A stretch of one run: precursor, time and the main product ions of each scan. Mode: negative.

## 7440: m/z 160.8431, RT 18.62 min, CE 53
59.0136/48.6% 62.9085/20.9% 67.0164/23.6% 73.0296/39.6% 120.9265/25.3% 160.8437/100.0%

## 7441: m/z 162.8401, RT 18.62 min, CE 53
50.7651/28.8% 51.7497/27.2% 56.5347/37.8% 59.3954/34.7% 89.5583/38.1% 91.9743/41.2% 162.8404/100.0%

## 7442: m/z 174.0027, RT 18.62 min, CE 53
61.9883/100.0% 89.0258/5.2% 120.9394/4.3% 166.8971/5.5%

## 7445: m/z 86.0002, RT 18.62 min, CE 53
52.1064/31.1% 69.7670/33.6% 76.0652/43.0% 86.0003/100.0%

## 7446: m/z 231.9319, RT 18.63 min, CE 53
58.1159/89.6% 62.8849/86.8% 65.0008/86.8% 69.9287/100.0% 80.8611/91.3% 90.3430/83.8% 117.8158/89.5% 121.6631/97.8%

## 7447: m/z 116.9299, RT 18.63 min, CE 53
54.0537/59.4% 71.0506/100.0% 74.0202/89.5% 99.9268/98.4% 116.9297/99.9%

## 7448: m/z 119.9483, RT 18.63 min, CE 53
54.4007/15.6% 54.7140/17.4% 61.9882/100.0% 68.5405/13.5% 96.9364/15.7% 107.1797/15.2%

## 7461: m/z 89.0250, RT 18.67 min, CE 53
71.0139/2.9% 87.0094/1.8% 89.0252/100.0%

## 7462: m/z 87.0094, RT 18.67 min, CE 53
51.6291/19.2% 55.7257/20.6% 56.1409/19.4% 58.2230/23.1% 67.2703/19.5% 87.0094/100.0%

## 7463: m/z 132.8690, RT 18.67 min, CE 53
51.1288/11.7% 53.0486/9.9% 132.8691/100.0%

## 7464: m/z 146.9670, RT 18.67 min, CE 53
60.0540/3.2% 61.9477/2.9% 61.9882/100.0% 70.9402/3.7% 89.0249/9.5%

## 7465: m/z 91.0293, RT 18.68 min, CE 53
56.8964/19.9% 57.3383/28.0% 81.8867/26.7% 91.0294/100.0%

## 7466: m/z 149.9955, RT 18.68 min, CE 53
91.9760/100.0% 106.0063/98.1% 137.9499/77.1% 149.9955/96.6%

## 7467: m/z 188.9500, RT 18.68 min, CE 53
53.0121/75.7% 73.3237/76.9% 74.9690/84.6% 79.7471/88.6% 93.6938/90.2% 186.2014/100.0%

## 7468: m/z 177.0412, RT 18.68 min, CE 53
51.2433/65.1% 55.3866/76.0% 56.8272/82.2% 60.2533/76.2% 69.4570/74.0% 90.1555/90.3% 100.2786/100.0% 153.1625/91.1%

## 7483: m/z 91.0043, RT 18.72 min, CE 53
50.0944/82.9% 50.4727/100.0% 53.8162/80.2% 60.9530/86.8% 63.5022/90.3% 67.2009/86.0% 88.1633/87.6% 88.8589/92.7%

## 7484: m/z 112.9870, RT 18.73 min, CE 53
57.2686/10.3% 63.8353/12.2% 68.9958/100.0% 84.1172/13.9% 94.0716/12.2% 103.5840/16.4%

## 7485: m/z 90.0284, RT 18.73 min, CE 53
51.6972/3.3% 64.9691/3.2% 79.3103/4.0% 84.2895/3.8% 84.3325/3.5% 85.0198/3.4% 90.0284/100.0%

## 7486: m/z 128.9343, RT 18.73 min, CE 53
70.9958/39.8% 80.0337/46.0% 84.9439/100.0% 85.0685/40.5% 91.9752/37.7%

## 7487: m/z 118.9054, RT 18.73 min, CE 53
54.2670/93.8% 54.6586/100.0% 56.8916/91.5% 58.8024/91.2% 63.9448/99.7%

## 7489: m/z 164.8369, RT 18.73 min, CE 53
50.9467/83.6% 51.4877/82.6% 55.6435/84.2% 60.3547/87.1% 62.7375/84.8% 63.3399/100.0% 65.9496/79.4% 85.5591/89.1%

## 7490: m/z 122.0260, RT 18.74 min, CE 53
52.8481/43.8% 61.9883/63.4% 64.3302/38.4% 66.7283/45.1% 68.6083/44.4% 74.4721/44.7% 79.3244/58.2% 94.0308/85.4% 122.0264/100.0%

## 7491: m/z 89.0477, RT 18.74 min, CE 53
71.0139/100.0% 87.0093/60.6%

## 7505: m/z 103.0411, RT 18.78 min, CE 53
57.0342/39.4% 59.0137/100.0% 73.0297/51.2% 76.0946/19.3% 103.0414/76.4%

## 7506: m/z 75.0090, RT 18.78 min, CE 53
50.0991/6.2% 51.7847/7.4% 52.3321/7.9% 75.0089/100.0%

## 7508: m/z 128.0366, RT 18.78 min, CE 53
50.7998/53.1% 53.3291/65.9% 59.7997/56.6% 93.4481/67.0% 128.0368/100.0%

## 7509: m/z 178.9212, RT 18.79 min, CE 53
55.6824/56.8% 57.6351/64.0% 57.9755/100.0% 61.8355/58.7% 62.7964/69.5% 103.3108/75.6% 120.3811/81.4%

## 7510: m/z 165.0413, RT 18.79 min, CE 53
51.8531/68.1% 64.8119/76.6% 74.6129/93.0% 80.2693/82.1% 82.7323/78.8% 87.4215/93.3% 95.0870/87.5% 98.2470/91.6% 140.7840/91.0% 141.3485/100.0%

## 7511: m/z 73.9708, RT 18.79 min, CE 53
53.6064/91.0% 66.4898/100.0%

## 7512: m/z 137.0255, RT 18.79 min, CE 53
56.0027/15.0% 88.0013/19.8% 93.0355/100.0%

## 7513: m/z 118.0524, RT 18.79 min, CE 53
50.1907/40.5% 50.4715/47.2% 53.5823/48.1% 62.1640/45.8% 72.7138/44.5% 74.0251/100.0% 85.3604/47.8% 89.5664/48.0% 90.3783/51.9%

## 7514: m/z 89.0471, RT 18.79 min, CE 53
71.0140/100.0% 87.0093/52.1%

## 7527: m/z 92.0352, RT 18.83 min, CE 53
54.4649/7.2% 67.3758/6.9% 72.1894/7.6% 92.0353/100.0%

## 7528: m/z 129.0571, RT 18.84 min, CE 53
63.0944/55.4% 84.9437/100.0% 112.8460/71.8% 123.8461/67.4%

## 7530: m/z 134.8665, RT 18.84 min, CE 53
52.8605/11.1% 57.2342/8.8% 63.5460/8.7% 72.0776/9.6% 74.2967/9.0% 76.0014/9.1% 93.2291/10.0% 134.8668/100.0%

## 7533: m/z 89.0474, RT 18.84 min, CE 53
71.0140/100.0% 87.0095/73.6%

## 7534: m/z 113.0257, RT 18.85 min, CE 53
54.1336/10.3% 68.9958/100.0% 85.0302/16.0% 95.2299/13.4%

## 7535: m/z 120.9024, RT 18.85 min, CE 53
51.8456/69.5% 52.5704/69.1% 58.9987/77.0% 84.3575/79.7% 118.3971/100.0%

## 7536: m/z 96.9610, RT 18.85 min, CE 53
62.0304/8.5% 78.9594/37.8% 79.9577/36.7% 96.9612/100.0%

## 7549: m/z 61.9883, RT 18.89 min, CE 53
61.9882/100.0%

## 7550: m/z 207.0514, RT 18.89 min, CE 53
64.6567/74.3% 69.3338/75.2% 84.3856/86.4% 85.2592/100.0% 86.6824/77.1% 86.8281/72.7% 137.8252/83.9%

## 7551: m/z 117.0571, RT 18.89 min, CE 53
57.6719/41.3% 71.0502/60.3% 72.4089/49.0% 73.0296/87.2% 95.3058/56.8% 99.9265/100.0%

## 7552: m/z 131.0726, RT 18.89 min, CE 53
63.2373/41.3% 85.0665/100.0% 86.2519/42.8% 105.5541/44.6% 131.0726/70.5%

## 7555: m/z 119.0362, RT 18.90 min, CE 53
50.9577/59.7% 52.0885/64.2% 54.3550/70.4% 55.3920/70.5% 59.0135/100.0% 73.7918/79.5% 111.5863/85.7% 116.4524/84.3%

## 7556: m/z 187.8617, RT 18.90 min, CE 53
50.5497/72.9% 50.8761/68.1% 55.6195/79.2% 56.1501/72.4% 70.5013/86.9% 73.7755/100.0% 116.9332/87.6% 131.7377/92.5% 141.1608/99.8% 154.2201/99.7%

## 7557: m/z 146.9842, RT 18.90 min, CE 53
58.8928/3.4% 61.9882/100.0% 87.9103/3.4% 89.0250/8.1% 89.9974/3.6%

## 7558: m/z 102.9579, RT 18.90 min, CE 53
57.0344/72.1% 59.0137/100.0% 73.0297/45.0% 92.0436/23.4%

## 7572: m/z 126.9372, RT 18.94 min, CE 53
67.8316/32.4% 69.8778/34.6% 73.2403/33.2% 82.9464/100.0% 94.8203/37.8%

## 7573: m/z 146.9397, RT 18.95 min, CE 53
61.9883/100.0% 87.7625/3.8% 89.0252/7.7%

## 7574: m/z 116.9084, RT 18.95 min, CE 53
82.0595/49.2% 83.9018/48.5% 99.9269/100.0%

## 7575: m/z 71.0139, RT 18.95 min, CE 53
64.4256/43.4% 71.0143/100.0%

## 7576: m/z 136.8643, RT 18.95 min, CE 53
50.7769/14.6% 55.2919/15.6% 75.2722/17.7% 83.7341/22.7% 93.0355/100.0% 95.0702/18.2% 114.5192/22.1% 131.4208/19.2% 136.8641/60.2%

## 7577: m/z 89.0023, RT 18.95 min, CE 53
71.0140/100.0% 87.0093/54.7%

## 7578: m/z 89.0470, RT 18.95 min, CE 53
71.0139/100.0% 87.0094/64.4%

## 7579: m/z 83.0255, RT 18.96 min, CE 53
59.2714/41.8% 77.0080/38.3% 83.0255/100.0%

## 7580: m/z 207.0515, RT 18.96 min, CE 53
50.0271/65.8% 88.1069/84.3% 98.0321/84.2% 101.0438/91.2% 173.8847/100.0%

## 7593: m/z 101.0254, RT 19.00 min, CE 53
59.0136/80.5% 73.0296/100.0% 86.0538/41.1% 101.0258/51.7%

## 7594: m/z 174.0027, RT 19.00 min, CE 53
51.2347/4.9% 61.9883/100.0% 74.6443/4.9% 75.2120/4.6% 84.4436/5.3% 89.0252/5.0% 93.1417/5.9% 100.6560/5.5% 146.0015/5.9%

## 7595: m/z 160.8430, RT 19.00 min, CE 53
59.0136/65.4% 73.0297/70.4% 84.9178/30.3% 96.1118/26.5% 160.8432/100.0%

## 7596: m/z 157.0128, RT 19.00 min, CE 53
53.0753/11.6% 70.1490/12.7% 71.1388/13.2% 72.3071/13.9% 89.0251/100.0% 94.8008/14.4% 125.0019/14.4%

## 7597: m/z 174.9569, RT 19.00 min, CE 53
85.9462/16.4% 90.9722/27.6% 118.9677/100.0% 146.9625/94.4% 171.1529/17.4%

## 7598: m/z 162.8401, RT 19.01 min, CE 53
53.7023/31.5% 62.5954/34.1% 95.3540/40.4% 134.5092/38.4% 162.8408/100.0%

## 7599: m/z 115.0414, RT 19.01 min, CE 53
84.5435/94.2% 110.0728/100.0%

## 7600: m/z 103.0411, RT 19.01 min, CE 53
50.6118/82.3% 53.4621/82.3% 68.5173/81.5% 74.2537/80.1% 76.0731/97.0% 91.9743/84.6% 100.9057/100.0%

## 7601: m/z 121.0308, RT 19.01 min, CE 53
62.9483/18.0% 91.0997/17.8% 93.0351/25.4% 95.0302/20.6% 121.0309/100.0%

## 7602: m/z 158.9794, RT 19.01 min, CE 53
54.4538/45.2% 60.0302/41.8% 64.1323/40.4% 89.8256/44.3% 102.9898/100.0% 115.2561/50.3% 149.8170/47.1%

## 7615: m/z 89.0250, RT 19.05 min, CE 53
71.0139/3.0% 87.0094/2.2% 89.0251/100.0%

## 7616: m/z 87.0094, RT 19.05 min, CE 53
50.1759/14.9% 51.2967/16.5% 53.0502/14.4% 53.6263/16.2% 62.1645/15.8% 62.8628/18.0% 64.7052/16.8% 65.1661/18.2% 76.1492/19.5% 87.0094/100.0%

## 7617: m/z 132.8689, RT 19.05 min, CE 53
57.3735/10.8% 59.3142/10.1% 59.5981/10.3% 102.4484/13.1% 132.8692/100.0%

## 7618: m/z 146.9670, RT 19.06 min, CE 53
61.9882/100.0% 74.1919/4.0% 74.7746/4.7% 89.0250/12.7% 97.2595/5.2% 97.7183/4.4% 102.9439/4.5% 103.3414/4.2%

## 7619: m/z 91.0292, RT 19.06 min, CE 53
52.2854/33.9% 52.5744/23.7% 64.4594/27.6% 75.3724/31.3% 81.8593/24.3% 91.0296/100.0%

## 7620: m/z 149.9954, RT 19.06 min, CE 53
53.1330/70.7% 54.8968/78.5% 66.4861/80.1% 66.6227/69.6% 75.5028/80.3% 103.0174/87.8% 112.9008/100.0% 115.7449/95.0%

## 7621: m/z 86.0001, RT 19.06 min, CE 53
53.2571/59.0% 71.4357/61.6% 71.8296/73.6% 74.0031/62.6% 85.9999/100.0%

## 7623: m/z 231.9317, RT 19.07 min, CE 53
50.4101/84.7% 51.6611/70.0% 59.6855/69.5% 61.9865/65.8% 63.1624/85.8% 65.9944/100.0% 122.1967/83.2%

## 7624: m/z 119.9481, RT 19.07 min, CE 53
51.7176/11.8% 53.7206/15.2% 61.9882/100.0% 66.7159/14.9% 86.7177/16.6%

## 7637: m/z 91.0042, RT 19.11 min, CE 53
59.4305/86.7% 63.0350/88.6% 84.9303/100.0%

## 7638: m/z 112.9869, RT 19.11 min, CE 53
56.8752/7.7% 67.3888/10.9% 68.9957/100.0% 70.4719/10.9%

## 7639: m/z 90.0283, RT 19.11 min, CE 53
75.3051/4.8% 90.0284/100.0%

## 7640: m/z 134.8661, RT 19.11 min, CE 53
51.6045/11.7% 61.2674/13.4% 63.1886/13.6% 74.3019/14.9% 91.6836/13.2% 102.9250/15.9% 134.8668/100.0%

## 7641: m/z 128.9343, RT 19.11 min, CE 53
54.0394/31.2% 84.9437/100.0% 90.8074/33.8% 91.9717/30.5% 124.7019/28.6%

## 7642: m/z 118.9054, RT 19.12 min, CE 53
51.7350/73.3% 54.0581/61.0% 68.7722/74.8% 70.3725/65.9% 73.6334/71.8% 78.6723/82.5% 91.9745/100.0% 112.0274/68.8%

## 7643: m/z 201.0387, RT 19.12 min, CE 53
66.0459/13.9% 73.5609/14.2% 74.9423/14.3% 89.0249/100.0% 137.3354/14.9%

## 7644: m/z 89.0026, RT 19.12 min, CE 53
71.0140/100.0% 72.9933/13.2% 87.0093/49.4%

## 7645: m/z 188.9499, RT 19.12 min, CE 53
60.8083/83.7% 69.8497/89.5% 70.6644/83.6% 74.5620/100.0% 93.8435/89.0% 158.5084/88.9%

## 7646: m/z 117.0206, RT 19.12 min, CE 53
71.0502/47.7% 73.0297/53.4% 99.9266/100.0% 100.0675/34.2%

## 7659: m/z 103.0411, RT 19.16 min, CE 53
57.0344/61.9% 59.0137/98.0% 73.0299/38.8% 92.9557/21.3% 103.0413/100.0%

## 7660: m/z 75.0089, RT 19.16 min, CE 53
50.4943/7.8% 50.8299/8.0% 56.7587/7.3% 61.3718/7.4% 63.5095/8.1% 69.6583/7.0% 75.0090/100.0%

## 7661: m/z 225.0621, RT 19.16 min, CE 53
50.4368/65.0% 59.0138/100.0% 71.5658/67.5% 80.6440/87.0% 86.5113/63.7% 86.8251/63.2% 87.6832/64.8% 92.8138/77.4% 107.7589/74.0% 203.1010/78.1%

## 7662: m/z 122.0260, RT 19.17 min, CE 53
61.9883/77.1% 63.0675/45.2% 68.9605/39.3% 73.0747/46.6% 94.0305/92.3% 119.8720/52.1% 122.0265/100.0%

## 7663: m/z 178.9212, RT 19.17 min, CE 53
54.0709/79.7% 58.6121/81.3% 60.6810/89.8% 72.5147/94.0% 89.1562/100.0% 118.0240/92.1% 123.8662/91.9% 162.2161/94.6%

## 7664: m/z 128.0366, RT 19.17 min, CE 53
65.8927/57.4% 112.1201/59.1% 121.1081/62.8% 128.0367/100.0%

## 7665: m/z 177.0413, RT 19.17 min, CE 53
62.6209/58.5% 62.8633/69.0% 63.5786/70.3% 64.3820/62.4% 73.8121/68.4% 76.6242/77.0% 84.3638/100.0% 105.4793/67.9% 118.2553/77.6% 127.2240/81.7%

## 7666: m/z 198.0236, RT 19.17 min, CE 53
53.5566/81.8% 53.5638/83.3% 73.5445/89.1% 75.7057/98.6% 75.7365/90.9% 79.7163/90.6% 117.6304/97.2% 136.3421/100.0% 193.9301/97.2%

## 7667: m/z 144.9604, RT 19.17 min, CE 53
73.5028/77.1% 82.0648/89.3% 86.1748/81.4% 90.6928/80.4% 91.1500/86.1% 91.9725/89.0% 95.8039/100.0% 133.1806/89.5%

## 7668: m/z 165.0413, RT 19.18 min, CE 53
52.1822/75.7% 55.7341/78.2% 60.8583/80.5% 62.5429/75.7% 95.4419/96.8% 119.3303/100.0%

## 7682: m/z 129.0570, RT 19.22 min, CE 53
69.0330/27.6% 84.9438/100.0% 93.9889/28.2% 129.0577/35.7%

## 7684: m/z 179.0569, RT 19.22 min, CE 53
74.9195/83.7% 75.0777/99.9% 97.9952/82.5% 101.9166/83.6% 167.1524/100.0%

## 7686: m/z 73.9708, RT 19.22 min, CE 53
69.8414/81.0% 73.9711/100.0%

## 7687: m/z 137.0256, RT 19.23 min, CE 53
73.6283/12.3% 74.1251/12.6% 74.2086/13.0% 93.0352/100.0% 119.0188/13.5% 130.4071/12.7%

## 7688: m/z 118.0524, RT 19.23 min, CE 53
52.5906/82.2% 74.0246/100.0% 80.2978/77.3% 80.6148/81.8% 93.1362/78.4% 111.4109/96.9%

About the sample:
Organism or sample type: Rattus norvegicus
Mass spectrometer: Thermo Q Exactive Orbitrap
Health: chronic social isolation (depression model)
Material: serum
Time: 3 weeks treatment
Treatment: vehicle (saline)
Sample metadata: group: Chronic social isolation
Study: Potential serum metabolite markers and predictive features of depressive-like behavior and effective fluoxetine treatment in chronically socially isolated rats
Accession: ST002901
